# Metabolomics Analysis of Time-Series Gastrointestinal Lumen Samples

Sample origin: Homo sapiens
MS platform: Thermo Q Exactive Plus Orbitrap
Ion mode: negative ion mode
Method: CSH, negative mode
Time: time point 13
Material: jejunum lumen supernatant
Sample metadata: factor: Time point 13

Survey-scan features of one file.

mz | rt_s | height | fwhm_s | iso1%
212.125 | 75 | 1.4e5 | 4 | -
497.286 | 75 | 3.1e5 | 6 | 35
437.348 | 75 | 2.9e5 | 4 | 36
251.200 | 75 | 2.0e5 | 4 | -
299.200 | 75 | 1.5e5 | 3 | -
628.282 | 75 | 1.0e5 | 2 | -
321.209 | 76 | 3.6e5 | 5 | 11
369.239 | 76 | 3.3e5 | 19 | -
546.279 | 76 | 3.2e5 | 3 | 16
575.341 | 76 | 2.5e5 | 4 | 38
604.360 | 76 | 2.2e5 | 3 | -
663.357 | 76 | 1.8e5 | 5 | 64
434.859 | 76 | 9.6e4 | 6 | -
210.930 | 76 | 6.2e5 | 13 | -
713.394 | 76 | 5.1e5 | 4 | 42
173.956 | 76 | 5.0e5 | 20 | -
425.256 | 76 | 3.8e5 | 4 | 13
689.350 | 76 | 2.6e5 | 3 | 38
551.297 | 76 | 2.5e5 | 4 | -
653.373 | 76 | 2.3e5 | 4 | -
254.960 | 76 | 2.2e5 | 11 | -
262.020 | 76 | 1.9e5 | 7 | -
201.948 | 76 | 1.6e5 | 12 | -
237.870 | 76 | 1.0e5 | 5 | -
352.927 | 76 | 9.0e4 | 5 | -
197.047 | 76 | 8.9e4 | 15 | -
351.220 | 77 | 6.5e5 | 5 | 20
288.907 | 77 | 3.4e5 | 11 | -
137.026 | 77 | 3.1e5 | 2 | -
209.933 | 77 | 1.9e5 | 6 | -
116.927 | 77 | 1.6e5 | 14 | -
639.313 | 77 | 1.5e5 | 4 | 30
268.900 | 77 | 1.5e5 | 2 | -
540.328 | 77 | 1.4e5 | 2 | -
212.047 | 77 | 1.0e5 | 4 | -
603.337 | 77 | 1.0e5 | 5 | -
553.294 | 77 | 9.6e4 | 4 | -
233.923 | 78 | 2.3e5 | 7 | -
213.133 | 78 | 1.4e5 | 13 | -
396.929 | 78 | 1.3e5 | 7 | -
316.922 | 78 | 9.7e4 | 7 | -
123.970 | 78 | 9.2e4 | 8 | -
370.242 | 78 | 1.0e5 | 4 | -
234.871 | 78 | 9.1e4 | 4 | -
203.944 | 78 | 9.0e4 | 9 | -
452.276 | 78 | 4.0e5 | 3 | 27
417.240 | 78 | 1.5e5 | 4 | -
174.960 | 78 | 1.0e5 | 2 | -
202.986 | 79 | 1.6e5 | 8 | -
336.963 | 79 | 9.2e4 | 4 | -
220.955 | 79 | 9.1e4 | 6 | -
292.890 | 79 | 2.2e5 | 18 | -
292.945 | 79 | 2.0e5 | 13 | -
287.910 | 79 | 1.1e5 | 8 | -
358.944 | 79 | 1.1e5 | 2 | -
194.904 | 80 | 1.2e5 | 5 | -
246.980 | 80 | 1.2e5 | 7 | -
286.911 | 80 | 6.0e5 | 11 | -
159.974 | 80 | 9.2e4 | 25 | -
314.926 | 81 | 2.8e5 | 12 | -
310.901 | 81 | 2.5e5 | 11 | -
469.282 | 81 | 1.8e5 | 5 | -
116.971 | 81 | 1.7e5 | 4 | -
414.885 | 81 | 1.3e5 | 4 | -
599.318 | 81 | 7.9e5 | 4 | 29
114.935 | 82 | 2.5e5 | 12 | -
265.146 | 82 | 9.6e4 | 4 | -
238.910 | 82 | 9.4e4 | 4 | -
218.005 | 82 | 1.5e5 | 7 | -
223.019 | 82 | 9.9e4 | 10 | -
283.109 | 82 | 9.0e4 | 6 | -
643.329 | 82 | 1.3e5 | 3 | -
116.024 | 82 | 1.3e5 | 2 | -
473.165 | 83 | 5.4e5 | 2 | 28
657.344 | 83 | 4.0e5 | 3 | -
381.203 | 83 | 3.2e5 | 4 | -
319.226 | 83 | 1.8e5 | 4 | -
399.179 | 83 | 1.6e5 | 2 | -
148.111 | 83 | 1.3e5 | 5 | -
513.308 | 83 | 1.2e5 | 4 | -
369.299 | 83 | 1.1e5 | 2 | -
815.528 | 83 | 7.1e5 | 3 | 50
279.231 | 83 | 6.6e5 | 4 | 18
313.216 | 83 | 2.7e5 | 3 | -
143.835 | 83 | 2.5e5 | 3 | -
212.096 | 83 | 2.3e5 | 20 | -
199.133 | 83 | 2.1e5 | 4 | -
137.824 | 83 | 1.8e5 | 4 | -
143.839 | 83 | 1.3e5 | 3 | -
558.326 | 84 | 2.9e5 | 4 | -
589.320 | 84 | 2.7e5 | 3 | 52
689.349 | 84 | 2.3e5 | 4 | -
581.329 | 84 | 2.2e5 | 2 | -
631.473 | 84 | 1.5e5 | 3 | -
653.373 | 84 | 6.9e5 | 2 | 23
524.297 | 84 | 5.7e5 | 6 | 26
377.271 | 84 | 4.4e5 | 6 | 12
537.328 | 84 | 3.5e5 | 3 | -
402.299 | 84 | 1.6e5 | 3 | 42
725.394 | 85 | 7.5e5 | 4 | 35
